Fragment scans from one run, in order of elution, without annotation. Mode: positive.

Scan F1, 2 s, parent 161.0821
# mass/charge  Int.
79.0293  15
80.0496  3
92.0496  9
93.0448  61
94.0399  4
94.0524  3
95.0604  20
96.0445  25
105.0450  3
107.0604  7
108.0556  8
111.0554  10
119.0605  21
120.0557  97
121.0397  3
121.0635  24
134.0714  19
136.0506  4
144.0555  3
161.0824  100

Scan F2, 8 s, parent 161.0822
# mass/charge  Int.
79.0293  11
80.0497  2
92.0494  10
93.0448  61
94.0400  2
94.0528  2
95.0604  18
96.0444  27
105.0450  4
105.0700  2
107.0605  5
108.0558  5
111.0552  12
119.0340  5
119.0605  23
120.0557  84
121.0636  28
134.0713  22
136.0507  4
144.0557  2
161.0825  100

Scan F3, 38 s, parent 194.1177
# mass/charge  Int.
107.0492  3
135.0442  50
176.1072  2
194.1178  100

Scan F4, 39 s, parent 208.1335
# mass/charge  Int.
84.9599  3
102.9705  1
107.0492  1
120.9812  1
143.9971  1
144.0653  1
148.0765  1
148.1123  1
149.0600  13
150.0551  1
150.0916  1
150.1281  1
162.0915  3
162.1280  1
164.1070  1
176.1073  1
190.0857  4
190.1227  5
190.1588  1
208.1332  100

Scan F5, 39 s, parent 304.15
# mass/charge  Int.
242.1541  25
244.1339  27
246.1170  33
258.1498  28
260.1293  28
286.1150  20
286.1458  100
286.1816  20
287.1399  36

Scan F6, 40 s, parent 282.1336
# mass/charge  Int.
80.0498  2
93.0702  1
94.0652  2
105.0699  2
107.0857  2
111.0806  2
126.0553  1
131.0858  2
132.0811  2
134.0966  1
149.0963  7
150.0919  1
151.0757  8
159.0805  1
160.0762  3
162.0918  1
163.1118  1
164.0705  1
172.0607  1
176.1073  2
178.0864  12
190.1226  1
191.1070  6
194.1179  11
206.0811  2
209.1179  1
218.1182  2
222.1125  3
222.1480  2
224.0922  14
236.1285  28
240.1232  6
246.1322  2
264.1188  3
264.1610  1
282.1338  100

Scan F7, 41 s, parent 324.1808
# mass/charge  Int.
278.1421  1
280.1615  1
280.1913  2
306.1023  2
306.1410  2
306.1718  1
307.1286  2
324.1809  100

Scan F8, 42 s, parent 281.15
# mass/charge  Int.
95.0491  1
105.0703  1
120.0811  1
123.0799  1
161.0964  1
163.0868  2
165.1027  1
217.0992  1
217.1209  1
219.1134  1
219.1501  1
235.1104  1
235.1326  1
237.1234  2
245.0919  1
245.1002  1
245.1288  16
262.9180  1
263.1033  5
263.1391  17
264.0864  1
281.1508  100

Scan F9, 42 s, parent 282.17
# mass/charge  Int.
80.0498  2
93.0701  1
94.0655  2
105.0701  3
107.0856  1
109.0648  1
111.0807  1
120.0811  1
121.1010  1
131.0858  2
132.0810  2
133.0651  1
134.0965  1
149.0965  10
151.0756  12
160.0760  5
161.0963  2
172.0609  2
176.1071  3
178.0865  17
190.1229  2
191.1069  7
194.1177  12
206.0815  2
209.1177  2
218.1177  3
222.1129  4
222.1498  1
224.0922  18
236.1285  34
240.1234  9
246.1320  2
264.0872  2
264.1187  4
264.1609  1
282.1700  100

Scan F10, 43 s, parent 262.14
# mass/charge  Int.
174.9389  17
192.9498  100
198.1269  18
202.1243  21
216.1026  27
216.1381  26
218.1191  19
244.1340  82
244.1713  22

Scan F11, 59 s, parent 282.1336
# mass/charge  Int.
80.0499  1
94.0656  1
105.0706  1
111.0814  1
131.0858  1
133.0643  1
134.0968  2
136.0762  1
149.0964  5
150.0776  1
151.0759  7
151.0861  1
152.0721  1
160.0763  2
162.0911  1
165.1164  1
178.0863  11
191.1075  4
192.1008  1
194.1178  9
206.0830  1
218.0822  1
218.1181  2
222.1128  2
224.0925  9
236.1285  24
237.1233  1
240.1231  3
246.1131  1
264.0891  4
264.1256  1
265.0839  2
282.1343  100

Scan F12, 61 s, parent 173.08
# mass/charge  Int.
90.9034  5
97.0078  1
99.0033  6
99.0441  1
105.9350  2
122.0194  32
123.9455  3
127.0756  1
128.9510  6
131.9300  3
132.0036  8
146.9616  9
149.9408  18
149.9615  2
150.0144  47
167.9724  2
173.0788  100

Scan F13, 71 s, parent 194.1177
# mass/charge  Int.
107.0493  2
135.0442  40
141.9705  2
142.9786  2
148.0755  1
149.0599  2
166.0861  1
170.9729  4
176.0707  1
176.1065  3
194.1178  100

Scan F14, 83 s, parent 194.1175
# mass/charge  Int.
107.0491  2
134.0598  1
135.0441  40
141.9702  2
142.9783  2
148.0753  1
149.0598  2
170.9735  5
176.0701  2
176.1066  3
194.1176  100

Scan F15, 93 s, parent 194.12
# mass/charge  Int.
107.0490  3
135.0442  44
141.9700  1
142.9783  1
149.0600  1
170.9733  3
176.0711  2
176.1070  3
194.1176  100

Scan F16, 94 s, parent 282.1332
# mass/charge  Int.
88.0396  1
94.0654  1
105.0698  2
107.0853  2
123.0563  1
131.0855  2
149.0963  8
151.0755  8
160.0759  2
164.0704  1
167.1066  1
176.1068  1
178.0862  13
180.1026  1
190.0863  2
190.1223  1
191.1074  4
194.0808  1
194.1177  10
218.0822  1
218.1180  2
222.1137  4
224.0911  11
236.0924  2
236.1286  25
240.1234  5
246.0754  1
246.1120  1
264.0874  7
264.1245  6
264.1622  1
265.1213  1
282.1341  100

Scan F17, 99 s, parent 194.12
# mass/charge  Int.
107.0491  3
135.0441  42
135.0805  1
141.9705  2
142.9784  2
148.0758  1
148.1119  1
149.0601  1
166.0863  1
170.9733  3
176.0705  2
176.1067  3
194.1176  100

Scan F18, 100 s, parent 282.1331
# mass/charge  Int.
93.0699  1
94.0652  1
105.0699  3
107.0857  2
109.0647  1
111.0808  1
119.0855  1
121.1012  1
126.0551  1
131.0855  1
132.0811  1
134.0966  1
149.0963  7
151.0756  7
160.0763  3
164.0709  1
176.0696  1
176.1070  3
178.0862  13
190.1227  1
191.1064  5
194.1178  10
206.0808  1
218.1189  3
222.1122  4
224.0921  11
236.0923  2
236.1283  25
237.1238  1
240.1231  6
246.0757  1
264.0865  3
264.1216  4
264.1618  1
265.1173  1
282.1339  100

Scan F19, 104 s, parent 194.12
# mass/charge  Int.
91.0542  1
107.0491  3
135.0441  41
142.9783  1
147.1170  1
148.0756  1
148.1118  1
149.0600  2
166.0869  1
170.9726  3
176.0704  2
176.1064  2
194.1175  100

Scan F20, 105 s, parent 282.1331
# mass/charge  Int.
91.0546  1
93.0701  1
94.0651  1
105.0701  1
107.0856  1
110.0604  1
111.0809  1
119.0861  1
124.0756  1
126.0547  1
131.0855  3
132.0807  2
149.0962  8
150.0914  1
151.0755  10
160.0754  4
161.0966  1
170.0814  1
176.1071  1
178.0865  13
190.1225  1
191.1064  6
194.1180  9
206.0814  1
218.0824  1
218.1181  2
222.1128  2
224.0920  13
236.0912  2
236.1284  28
240.1229  7
246.1313  1
264.0851  4
264.1203  5
264.1608  2
282.1338  100

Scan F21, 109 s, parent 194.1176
# mass/charge  Int.
107.0493  3
135.0442  44
141.9706  2
142.9782  1
147.1171  4
148.0756  1
148.1118  1
149.0601  1
166.0870  2
170.9729  3
176.0706  2
176.1074  3
194.1177  100

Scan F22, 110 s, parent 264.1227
# mass/charge  Int.
97.0645  1
109.8647  1
110.0599  1
124.0751  1
146.0967  1
152.0712  1
152.1070  1
160.1125  3
172.1118  1
174.0918  1
176.0717  1
187.0972  1
190.0864  1
190.1224  1
200.1071  1
202.1581  1
204.1028  1
218.0810  1
218.1168  5
219.1125  1
220.0960  1
220.1333  2
222.1121  1
228.1016  1
236.0910  1
236.1290  1
246.0747  1
246.1118  15
246.1498  2
247.1087  1
264.1232  100

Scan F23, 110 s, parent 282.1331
# mass/charge  Int.
80.0496  2
93.0700  1
94.0652  2
105.0699  3
107.0855  2
111.0804  2
119.0853  1
121.1015  1
126.0548  2
131.0857  1
132.0806  2
133.0648  1
148.1125  1
149.0962  7
151.0754  8
152.0705  1
160.0758  3
164.0704  2
172.0601  1
176.1067  3
178.0864  14
191.1068  5
194.1177  10
206.0817  1
218.1167  3
222.1125  4
224.0919  12
236.0915  1
236.1283  27
237.1248  1
240.1229  6
246.1103  1
264.0860  3
264.1229  3
264.1624  1
282.1337  100

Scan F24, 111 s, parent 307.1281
# mass/charge  Int.
105.0698  1
107.0856  1
109.0646  1
119.0854  1
123.0806  1
131.0851  1
145.0650  1
145.1019  2
149.0602  1
159.0808  2
159.1166  1
163.0755  1
171.1165  1
173.0956  2
185.0963  1
187.1118  1
200.1070  1
201.1027  1
215.1044  1
215.1434  1
243.1144  1
243.1373  1
245.1292  7
261.0890  1
261.1211  2
261.1494  2
263.1019  1
263.1380  1
271.1071  3
272.0941  1
289.0802  3
289.1177  19
289.1488  3
289.1811  1
290.1032  3
307.1294  100

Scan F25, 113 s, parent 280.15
# mass/charge  Int.
134.0963  36
136.0755  9
164.0703  17
165.0658  13
175.0751  41
176.1066  11
182.1180  14
182.8194  9
188.0716  10
189.0904  12
192.1015  10
206.0813  14
216.0766  9
216.1013  15
218.0821  12
218.1188  14
220.1322  21
221.0921  11
234.0782  15
234.1115  13
234.1498  55
235.1046  11
237.1120  14
244.0968  17
244.1355  9
262.0727  37
262.1086  100
262.1450  63
262.1799  17
263.1034  13

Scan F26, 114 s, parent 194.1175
# mass/charge  Int.
107.0492  4
135.0441  44
141.9705  1
142.9784  1
147.1168  4
148.1123  1
149.0598  1
166.0858  2
170.9735  2
176.0694  2
176.1069  4
194.1177  100

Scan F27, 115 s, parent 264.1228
# mass/charge  Int.
160.1120  3
174.0908  1
176.0705  1
176.1073  1
178.0866  1
200.1073  1
202.1228  1
204.1016  1
218.1175  3
219.1137  1
222.1128  1
246.0755  1
246.1121  13
246.1492  2
264.1232  100

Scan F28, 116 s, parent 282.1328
# mass/charge  Int.
80.0497  1
93.0698  1
94.0651  1
105.0700  2
107.0857  2
111.0806  2
120.0807  1
121.1014  1
124.0756  1
126.0554  1
131.0855  2
132.0809  2
133.0648  1
134.0963  1
148.1120  1
149.0962  8
151.0755  10
160.0758  4
161.0962  1
164.0705  1
172.0602  1
176.1068  2
178.0864  15
190.1229  1
191.1066  6
194.1177  11
206.0814  2
209.1171  1
218.1175  2
222.1124  3
224.0920  13
236.1283  29
240.1229  6
264.0883  1
264.1206  2
282.1336  100

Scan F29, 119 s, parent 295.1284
# mass/charge  Int.
119.0859  4
121.0649  1
124.0756  2
135.0801  2
137.0600  2
138.0916  4
145.1006  2
147.0803  2
159.0809  1
161.0962  4
175.0754  2
175.1124  2
179.0700  1
188.0713  2
188.1066  2
189.0906  2
203.0691  2
203.1061  2
205.0989  2
205.1336  2
206.0814  2
218.0823  2
231.1139  2
232.0975  4
233.0940  2
233.1288  6
249.1221  6
249.1476  2
251.1391  2
259.1063  5
260.0911  2
277.0803  6
277.1178  27
277.1523  6
278.1015  8
295.1288  100

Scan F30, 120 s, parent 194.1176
# mass/charge  Int.
107.0494  2
135.0441  40
141.9709  1
147.1170  7
148.0756  1
148.1124  2
149.0599  1
166.0864  2
170.9732  1
176.0706  2
176.1070  5
194.1177  100

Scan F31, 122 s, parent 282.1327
# mass/charge  Int.
80.0496  1
93.0698  1
94.0651  2
105.0699  2
107.0857  2
111.0806  2
119.0855  1
124.0757  1
131.0857  2
132.0809  2
133.0647  1
134.0965  1
145.1011  1
149.0962  9
151.0755  9
160.0757  3
163.1118  1
164.0709  1
172.0602  1
176.1067  2
178.0864  13
190.1225  1
191.1067  6
194.1176  11
206.0811  2
218.1178  2
222.1124  3
224.0921  14
236.0907  1
236.1282  26
240.1231  5
246.1330  1
264.0845  1
264.1198  2
264.1597  1
282.1336  100

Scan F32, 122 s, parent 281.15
# mass/charge  Int.
119.0857  2
121.1012  1
122.0716  1
123.0796  1
124.0757  1
133.1010  1
136.0620  1
136.0755  2
140.0707  1
145.1009  1
147.0806  1
150.0914  1
157.1014  1
159.0810  1
161.0964  1
162.0412  1
163.0872  1
175.0746  1
175.1113  1
177.1028  1
190.0885  1
207.1140  1
217.0992  1
218.0820  1
221.0937  1
235.1077  3
236.0920  1
237.1229  1
245.1287  24
246.1137  1
263.0662  1
263.1025  5
263.1390  22
264.0865  2
264.1227  2
281.1500  100

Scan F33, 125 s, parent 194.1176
# mass/charge  Int.
107.0495  3
135.0442  40
141.9705  1
142.9784  1
147.1169  3
148.0758  1
148.1119  2
166.0863  1
170.9733  2
176.0713  2
176.1073  10
194.1178  100

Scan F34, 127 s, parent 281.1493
# mass/charge  Int.
109.0647  1
124.0756  1
133.1014  1
136.0620  2
145.1011  1
147.0807  1
161.0961  1
162.0416  2
174.0909  1
175.0755  1
176.1071  1
190.0859  1
192.1023  1
207.1139  1
218.0810  1
219.1128  1
235.1076  2
236.0923  1
237.1249  1
245.0906  1
245.1290  23
263.1028  6
263.1386  20
264.0866  2
264.1229  2
281.1495  100

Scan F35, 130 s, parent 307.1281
# mass/charge  Int.
95.0492  1
105.0697  1
107.0861  1
109.0648  1
121.0652  1
122.0598  1
124.0757  1
140.0705  1
157.1013  3
159.0811  1
161.0964  1
173.0964  3
175.0751  1
187.0751  1
187.1121  1
197.0963  1
201.0903  2
215.0704  1
215.1056  1
218.1176  1
219.1133  4
243.0781  1
243.1139  1
244.0975  3
245.1292  5
261.0878  1
261.1220  4
261.1481  1
263.1044  1
263.1393  4
271.1069  1
289.0793  4
289.1175  20
289.1526  5
290.1029  4
307.1295  100

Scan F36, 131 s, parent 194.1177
# mass/charge  Int.
107.0493  2
135.0442  39
141.9704  1
148.1120  2
149.0598  1
166.0867  1
170.9733  2
176.0710  1
176.1071  10
194.1177  100

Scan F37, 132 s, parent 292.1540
# mass/charge  Int.
96.0809  4
110.0966  4
162.0916  1
176.1434  1
188.1079  1
192.1012  1
200.1091  1
214.0870  1
228.1033  1
228.1390  2
246.1138  1
246.1497  1
247.1086  1
248.1285  1
256.1338  2
274.0745  1
274.1099  3
274.1446  13
274.1796  1
275.1052  1
275.1397  2
292.1550  100

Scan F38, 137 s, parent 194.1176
# mass/charge  Int.
107.0491  2
124.0508  1
135.0442  40
141.9706  1
148.0758  1
148.1121  3
149.0598  1
166.0867  2
170.9733  1
176.0710  2
176.1072  13
194.1180  100

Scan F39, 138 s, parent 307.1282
# mass/charge  Int.
93.0703  1
105.0699  1
122.0714  3
145.0648  1
145.1015  1
157.1008  1
159.0808  1
159.1168  1
171.0799  1
171.1164  1
173.0962  3
187.0749  1
187.1117  1
199.1121  1
200.1062  1
201.1027  3
215.0712  1
215.1066  2
219.1134  3
243.1021  1
243.1142  1
243.1375  1
244.0974  3
245.1288  5
247.1079  3
261.1222  5
262.1077  3
263.1025  1
263.1397  4
271.1067  3
273.0774  3
289.0806  2
289.1181  21
289.1536  6
290.1027  4
307.1292  100

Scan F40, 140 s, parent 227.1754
# mass/charge  Int.
79.0545  2
96.0808  19
97.0649  1
107.0857  1
113.1076  4
114.0915  14
115.0753  1
121.1015  1
123.0798  1
124.0759  1
135.0806  1
163.0750  1
167.0702  1
181.0857  1
182.0816  1
209.1303  1
209.1651  22
227.1757  100

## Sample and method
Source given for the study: environmental samples
MS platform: Q Exactive
This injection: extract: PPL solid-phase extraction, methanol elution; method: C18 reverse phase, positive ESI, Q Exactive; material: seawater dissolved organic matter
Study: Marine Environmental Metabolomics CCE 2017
